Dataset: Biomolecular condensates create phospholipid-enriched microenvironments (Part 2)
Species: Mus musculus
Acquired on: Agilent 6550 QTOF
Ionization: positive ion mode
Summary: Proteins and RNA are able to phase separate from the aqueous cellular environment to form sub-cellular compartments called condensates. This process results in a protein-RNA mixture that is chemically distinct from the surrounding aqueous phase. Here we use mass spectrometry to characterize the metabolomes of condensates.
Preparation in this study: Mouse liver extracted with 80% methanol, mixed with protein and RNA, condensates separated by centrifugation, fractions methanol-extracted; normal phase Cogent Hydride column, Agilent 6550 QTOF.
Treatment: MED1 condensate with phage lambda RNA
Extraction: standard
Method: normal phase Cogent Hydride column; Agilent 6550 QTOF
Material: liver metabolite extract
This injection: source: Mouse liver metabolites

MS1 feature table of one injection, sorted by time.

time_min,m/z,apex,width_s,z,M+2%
1.20,114.1,1.1e4,5,-,-
1.20,163.1,1.0e4,32,-,-
1.20,157.1,9.9e3,14,-,-
1.20,149.1,9.9e3,33,-,-
1.20,157.1,9.9e3,10,-,-
1.22,211.1,3.8e4,42,-,-
1.22,244.2,3.7e4,40,-,-
1.22,337.3,3.7e4,10,-,-
1.22,230.2,3.6e4,40,-,-
1.22,223.2,3.6e4,9,-,-
1.22,258.2,3.5e4,42,-,-
1.22,216.2,3.4e4,41,-,-
1.22,345.1,3.3e4,11,-,-
1.22,215.1,3.3e4,41,-,-
1.22,197.1,3.3e4,43,-,-
1.22,225.2,3.1e4,42,-,-
1.22,183.1,3.1e4,42,-,-
1.22,416.2,2.9e4,42,-,-
1.22,229.2,2.8e4,15,-,-
1.22,411.4,2.7e4,44,1,-
1.22,267.2,2.5e4,43,-,-
1.22,213.1,2.5e4,41,-,-
1.22,399.3,2.5e4,12,1,-
1.22,199.1,2.4e4,41,-,-
1.22,179.1,2.3e4,42,-,-
1.22,428.4,2.1e4,14,-,-
1.22,155.1,2.0e4,6,-,-
1.22,183.1,2.0e4,43,-,-
1.22,165.1,1.9e4,42,-,-
1.22,139.1,1.9e4,43,-,-
1.22,340.3,1.8e4,42,-,-
1.22,311.2,1.8e4,42,-,-
1.22,139.1,1.8e4,34,-,-
1.22,348.2,1.6e4,42,-,-
1.22,326.3,1.6e4,45,-,-
1.22,258.2,1.6e4,42,-,-
1.22,171.1,1.6e4,42,-,-
1.22,290.2,1.5e4,40,-,-
1.22,216.1,1.4e4,43,-,-
1.22,456.4,1.4e4,43,-,-
1.22,389.3,1.3e4,44,-,-
1.22,423.4,1.3e4,40,-,-
1.22,277.2,1.2e4,39,-,-
1.22,186.1,1.1e4,11,-,-
1.22,330.2,1.1e4,43,-,-
1.22,127.1,1.1e4,43,-,-
1.22,351.3,1.1e4,42,-,-
1.22,306.2,1.0e4,34,-,-
1.22,196.1,9.2e3,12,-,-
1.23,253.2,3.3e4,43,1,-
1.23,239.2,3.1e4,44,-,-
1.23,169.1,3.0e4,42,-,-
1.23,97.1,2.8e4,43,-,-
1.23,517.3,2.8e4,8,1,-
1.23,538.3,2.6e4,6,-,-
1.23,281.2,2.3e4,10,-,-
1.23,816.4,2.1e4,6,-,-
1.23,395.4,2.1e4,16,-,-
1.23,845.3,2.0e4,5,-,-
1.23,284.2,1.8e4,42,-,-
1.23,750.3,1.6e4,4,-,-
1.23,792.4,1.4e4,5,-,-
1.23,482.5,1.3e4,13,-,-
1.23,207.2,8.9e3,12,-,-
1.25,1076.3,3.9e4,3,-,-
1.26,907.3,2.5e4,9,1,-
1.26,739.4,1.8e4,4,-,-
1.28,901.3,3.0e4,11,-,-
1.28,219.2,2.3e4,9,-,-
1.28,711.3,1.6e4,6,-,-
1.31,1342.9,3.8e4,5,1,-
1.31,607.4,1.6e4,5,-,-
1.31,634.5,6.6e3,4,-,-
1.33,586.4,2.2e4,7,1,-
1.35,583.4,2.6e4,6,-,-
1.35,463.3,1.9e4,6,-,-
1.35,1152.4,1.6e4,8,1,-
1.35,569.4,1.5e4,5,-,-
1.35,570.5,1.3e4,5,-,-
1.35,604.5,1.1e4,4,-,-
1.35,695.4,8.8e3,4,-,-
1.36,171.1,3.4e4,5,-,-
1.36,353.3,3.3e4,11,-,-
1.36,923.3,2.8e4,9,1,-
1.36,930.4,2.3e4,13,1,-
1.36,398.4,1.8e4,5,-,-
1.36,426.4,1.6e4,4,-,-
1.36,265.1,1.6e4,23,-,-
1.36,457.3,1.3e4,4,-,-
1.36,442.4,1.3e4,5,-,-
1.36,363.3,1.3e4,5,-,-
1.36,610.5,1.0e4,5,-,-
1.36,429.4,9.6e3,4,-,-
1.36,489.3,9.3e3,4,-,-
1.38,314.3,3.5e4,7,-,-
1.38,263.2,3.4e4,8,-,-
1.38,279.2,3.3e4,8,-,-
1.38,342.3,3.0e4,7,-,-
1.38,91.1,2.9e4,8,-,-
1.38,381.3,2.7e4,9,1,-
1.38,421.3,2.7e4,6,-,-
1.38,325.3,2.6e4,5,-,-
1.38,367.3,2.5e4,17,-,-
1.38,309.2,2.0e4,4,-,-
1.38,267.2,1.6e4,4,-,-
1.38,358.3,1.4e4,4,-,-
1.38,365.2,1.4e4,4,-,-
1.38,472.4,1.3e4,50,-,-
1.38,335.3,1.1e4,5,-,-
1.38,465.4,9.5e3,17,-,-
1.38,151.1,9.4e3,4,-,-
1.40,133.1,3.6e4,6,-,-
1.40,149.1,3.4e4,3,-,-
1.40,369.3,2.3e4,4,-,-
1.40,351.2,2.2e4,4,-,-
1.40,267.2,2.1e4,23,-,-
1.40,251.2,2.0e4,15,-,-
1.40,149.1,2.0e4,7,-,-
1.40,309.3,1.7e4,5,-,-
1.40,523.3,1.5e4,4,-,-
1.41,684.6,3.1e4,4,-,-
1.41,427.2,2.7e4,11,1,-
1.41,538.4,1.9e4,9,-,-
1.43,403.3,3.1e4,10,-,-
1.45,295.2,3.8e4,8,-,-
1.45,703.7,3.3e4,6,-,-
1.45,272.2,3.2e4,7,-,-
1.45,398.2,2.8e4,7,-,-
1.45,337.3,2.3e4,10,-,-
1.45,728.6,2.3e4,5,-,-
1.46,242.2,3.0e4,13,-,-
1.46,224.2,2.7e4,5,-,-
1.46,109.1,2.6e4,10,-,-
1.46,323.3,2.6e4,17,-,-
1.46,1000.8,2.3e4,7,1,-
1.46,309.2,2.2e4,17,-,-
1.48,511.2,3.8e4,6,-,-
1.48,380.3,3.2e4,7,-,-
1.48,431.4,3.1e4,5,-,-
1.48,412.4,3.0e4,4,-,-
1.48,282.3,2.6e4,3,-,-
1.48,266.2,1.6e4,12,-,-
1.48,277.2,1.5e4,19,-,-
1.50,212.2,3.9e4,6,-,-
1.50,267.2,3.3e4,11,-,-
1.50,317.2,2.1e4,7,-,-
1.50,123.1,1.8e4,23,-,-
1.50,316.2,1.7e4,12,-,-
1.50,518.3,1.5e4,5,-,-
1.51,335.3,3.9e4,13,-,-
1.51,283.2,3.8e4,4,-,-
1.51,378.3,3.6e4,8,-,-
1.51,409.3,3.0e4,6,-,-
1.51,411.4,2.7e4,8,-,-
1.51,498.3,2.0e4,4,-,-
1.51,332.2,1.6e4,8,-,-
1.51,216.1,1.5e4,8,-,-
1.51,457.3,1.3e4,13,-,-
1.51,93.1,1.1e4,8,-,-
1.53,267.1,3.9e4,7,-,-
1.53,121.1,2.8e4,8,-,-
1.53,332.3,2.6e4,12,-,-
1.53,300.2,2.1e4,8,-,-
1.53,464.4,2.0e4,4,-,-
1.53,260.2,1.7e4,9,-,-
1.53,288.2,1.3e4,10,-,-
1.53,722.5,1.3e4,15,-,-
1.53,249.2,1.1e4,6,-,-
1.53,161.1,9.6e3,9,-,-
1.55,239.2,3.9e4,10,-,-
1.55,342.3,3.3e4,8,-,-
1.55,225.1,3.3e4,16,-,-
1.55,414.3,3.0e4,7,-,-
1.55,324.3,3.0e4,5,-,-
1.55,296.2,3.0e4,5,-,-
1.55,308.2,3.0e4,11,-,-
1.55,258.2,2.9e4,8,-,-
1.55,286.2,2.8e4,7,-,-
1.55,398.3,2.4e4,10,-,-
1.55,384.3,2.3e4,13,-,-
1.55,392.3,2.0e4,10,-,-
1.55,305.3,1.6e4,7,-,-
1.55,430.4,1.5e4,13,-,-
1.55,333.1,1.4e4,11,-,-
1.55,179.1,1.2e4,11,-,-
1.55,304.2,1.1e4,9,-,-
1.56,191.2,3.5e4,8,-,-
1.56,330.3,3.4e4,9,-,-
1.56,211.1,3.4e4,12,-,-
1.56,326.3,3.3e4,7,-,-
1.56,356.3,3.0e4,12,-,-
1.56,253.2,2.8e4,21,-,-
1.56,290.2,2.6e4,8,-,-
1.56,238.2,2.6e4,5,-,-
1.56,303.2,2.4e4,8,-,-
1.56,400.3,2.3e4,13,-,-
1.56,405.4,2.2e4,6,-,-
1.56,433.3,2.1e4,8,-,-
1.56,329.2,2.0e4,9,-,-
1.56,265.2,1.9e4,9,-,-
1.56,416.3,1.9e4,7,-,-
1.56,427.4,1.8e4,11,-,-
1.56,322.3,1.6e4,6,-,-
1.56,288.2,1.6e4,8,-,-
1.56,139.1,1.6e4,12,-,-
1.56,309.3,1.6e4,12,-,-
1.56,207.1,1.6e4,14,-,-
1.56,125.1,1.4e4,12,-,-
1.56,221.2,1.4e4,10,-,-
1.56,323.3,1.3e4,11,-,-
1.56,107.1,1.2e4,12,-,-
1.56,165.1,1.2e4,12,-,-
1.56,442.4,1.1e4,6,-,-
1.56,278.2,1.1e4,6,-,-
1.58,195.1,3.8e4,10,-,-
1.58,243.2,3.5e4,10,-,-
1.58,314.3,3.5e4,11,-,-
1.58,428.4,3.4e4,11,1,-
1.58,328.3,3.3e4,5,-,-
1.58,253.2,3.2e4,12,-,-
1.58,97.1,3.1e4,23,-,-
1.58,315.3,3.0e4,12,-,-
1.58,328.3,2.9e4,13,-,-
1.58,237.2,2.7e4,12,-,-
1.58,279.2,2.6e4,14,-,-
1.58,251.2,2.5e4,5,-,-
1.58,343.3,2.5e4,13,-,-
1.58,169.1,2.5e4,57,-,-
1.58,183.1,2.5e4,58,-,-
1.58,316.2,2.4e4,11,-,-
1.58,360.3,2.4e4,11,-,-
1.58,137.1,2.2e4,14,-,-
1.58,287.2,2.2e4,13,-,-
1.58,409.4,2.1e4,9,-,-
1.58,270.2,2.1e4,12,-,-
1.58,397.4,2.1e4,11,-,-
1.58,414.4,2.0e4,13,-,-
1.58,121.1,2.0e4,13,-,-
1.58,267.2,2.0e4,14,-,-
1.58,318.2,2.0e4,11,-,-
1.58,131.1,1.9e4,16,-,-
1.58,135.1,1.9e4,10,-,-
1.58,287.2,1.9e4,14,-,-
1.58,215.1,1.9e4,13,-,-
1.58,111.0,1.8e4,12,-,-
1.58,273.2,1.8e4,13,-,-
1.58,265.2,1.8e4,9,-,-
1.58,111.1,1.8e4,13,-,-
1.58,230.2,1.7e4,8,-,-
1.58,197.2,1.7e4,13,-,-
1.58,399.4,1.7e4,12,-,-
1.58,185.1,1.7e4,12,-,-
1.58,259.2,1.7e4,10,-,-
1.58,335.2,1.6e4,13,-,-
1.58,139.1,1.6e4,14,-,-
1.58,141.1,1.5e4,12,-,-
1.58,119.1,1.5e4,12,-,-
1.58,295.3,1.5e4,12,-,-
1.58,149.1,1.4e4,11,-,-
1.58,232.2,1.4e4,11,-,-
1.58,171.1,1.3e4,12,-,-
1.58,171.1,1.3e4,9,-,-
1.58,147.1,1.2e4,8,-,-
1.58,398.3,1.2e4,10,-,-
1.58,115.1,1.2e4,11,-,-
1.58,291.2,1.2e4,7,-,-
1.58,183.1,1.2e4,12,-,-
1.58,169.1,1.2e4,5,-,-
1.58,202.1,1.1e4,10,-,-
1.58,101.1,1.0e4,8,-,-
1.58,292.2,9.9e3,8,-,-
1.59,95.1,3.9e4,21,-,-
1.59,381.3,3.4e4,10,-,-
1.59,109.1,3.3e4,14,-,-
1.59,342.3,3.3e4,9,-,-
1.59,300.3,3.1e4,9,-,-
1.59,357.3,2.9e4,14,-,-
1.59,429.4,2.8e4,6,-,-
1.59,383.4,2.7e4,60,-,-
1.59,382.3,2.6e4,12,-,-
1.59,276.2,2.4e4,9,-,-
1.59,450.4,2.0e4,7,-,-
1.59,423.4,1.9e4,11,-,-
1.59,179.1,1.9e4,14,-,-
1.59,235.2,1.7e4,11,-,-
1.59,155.1,1.6e4,17,-,-
1.59,737.6,1.6e4,6,-,-
1.59,318.2,1.6e4,12,-,-
1.59,185.2,1.3e4,12,-,-
1.59,268.2,1.3e4,10,-,-
1.59,278.2,1.2e4,4,-,-
1.59,441.4,1.2e4,6,-,-
1.59,86.1,1.1e4,10,-,-
1.61,258.2,3.9e4,5,-,-
1.61,347.2,3.6e4,6,-,-
1.61,243.2,2.3e4,7,-,-
1.61,415.3,2.1e4,13,-,-
1.61,473.3,1.8e4,12,-,-
1.63,355.0,3.5e4,12,-,-
1.63,175.1,3.0e4,7,-,-
1.63,418.0,1.4e4,5,-,-
1.63,470.3,1.2e4,6,-,-
1.63,403.3,1.1e4,8,-,-
1.65,254.2,3.3e4,6,-,-
1.65,419.2,2.6e4,11,-,-
1.65,453.4,2.5e4,8,-,-
1.65,419.1,2.1e4,12,-,-
1.65,383.4,1.4e4,5,-,-
1.65,458.4,1.4e4,8,-,-
1.65,217.1,1.3e4,9,-,-
1.65,396.4,1.2e4,13,-,-
1.65,395.4,1.2e4,4,-,-
1.66,279.1,3.8e4,4,-,-
1.66,388.3,3.5e4,6,-,-
1.66,600.4,3.3e4,5,-,-
1.66,256.2,3.2e4,13,-,-
1.66,502.3,3.2e4,9,-,-
1.66,376.3,2.7e4,6,-,-
1.66,357.3,2.3e4,13,-,-
1.66,437.4,1.8e4,11,-,-
1.66,344.3,1.8e4,7,-,-
1.66,669.3,1.5e4,7,-,-
1.66,239.2,1.2e4,4,-,-
1.68,268.0,2.9e4,9,-,-
1.68,580.5,2.6e4,5,-,-
1.68,151.0,2.1e4,11,-,-
1.68,46.1,1.2e4,5,-,-
1.68,35.1,9.7e3,4,-,-
1.70,401.3,3.0e4,12,-,-
1.70,330.2,2.5e4,10,-,-
1.70,198.2,1.7e4,4,-,-
1.70,373.3,1.2e4,13,-,-
1.71,641.5,3.8e4,3,-,-
1.71,538.3,3.4e4,6,-,-
1.71,172.1,3.2e4,5,-,-
1.71,331.3,2.3e4,7,-,-
1.71,399.3,2.0e4,20,-,-
1.73,496.3,3.8e4,4,-,-
1.73,177.1,2.5e4,9,-,-
1.74,586.5,1.9e4,6,-,-
1.78,329.2,2.6e4,43,-,-
1.79,129.1,2.0e4,34,-,-
1.79,203.1,1.6e4,4,-,-
1.81,367.3,3.1e4,4,-,-
1.84,199.1,2.1e4,55,-,-
1.86,100.1,2.7e4,7,-,-
1.86,118.1,2.5e4,36,-,-
1.86,142.1,2.0e4,6,-,-
1.88,722.5,3.0e4,6,-,-
1.88,730.6,2.3e4,5,-,-
1.89,332.1,3.7e4,139,-,-
1.89,315.2,3.2e4,12,-,-
1.89,333.1,2.6e4,133,-,-
1.89,371.3,2.6e4,31,-,-
1.89,448.4,1.5e4,6,-,-
1.91,357.3,2.3e4,32,-,-
1.93,325.3,3.7e4,15,-,-
1.93,145.1,3.3e4,95,-,-
1.94,328.3,2.6e4,31,-,-
1.94,384.3,1.8e4,21,-,-
1.94,270.2,1.8e4,33,-,-
1.96,304.1,3.4e4,10,-,-
1.96,223.2,3.0e4,52,-,-
1.96,185.1,2.1e4,37,-,-
1.96,197.2,1.8e4,32,-,-
1.96,192.1,1.7e4,8,-,-
1.98,314.3,3.2e4,18,-,-
1.98,346.3,3.1e4,122,-,-
1.98,358.3,2.8e4,112,-,-
1.98,167.1,2.8e4,133,-,-
1.98,237.2,2.4e4,43,-,-
1.98,225.2,2.3e4,43,-,-
1.98,400.3,2.0e4,40,-,-
1.98,397.4,1.9e4,33,-,-
1.98,281.2,1.7e4,27,-,-
1.98,279.2,1.6e4,21,-,-
1.98,395.4,1.6e4,19,-,-
1.98,411.4,1.6e4,7,-,-
1.99,355.3,3.7e4,121,-,-
1.99,199.1,3.4e4,52,-,-
1.99,374.3,3.0e4,81,-,-
1.99,342.2,2.8e4,5,-,-
1.99,328.3,2.8e4,99,-,-
1.99,260.2,2.7e4,116,-,-
1.99,111.0,2.4e4,45,-,-
1.99,200.1,2.3e4,22,-,-
1.99,239.2,2.2e4,41,-,-
1.99,216.2,2.1e4,23,-,-
1.99,232.2,1.9e4,15,-,-
1.99,385.3,1.9e4,24,-,-
1.99,381.3,1.8e4,33,-,-
1.99,295.2,1.6e4,13,-,-
1.99,425.4,1.4e4,9,-,-
2.01,369.3,3.0e4,105,-,-
2.01,371.3,2.9e4,99,-,-
2.01,286.2,2.7e4,20,-,-
2.01,287.2,2.5e4,93,-,-
2.01,356.3,2.3e4,92,-,-
2.01,276.2,2.3e4,51,-,-
2.01,398.4,1.6e4,23,-,-
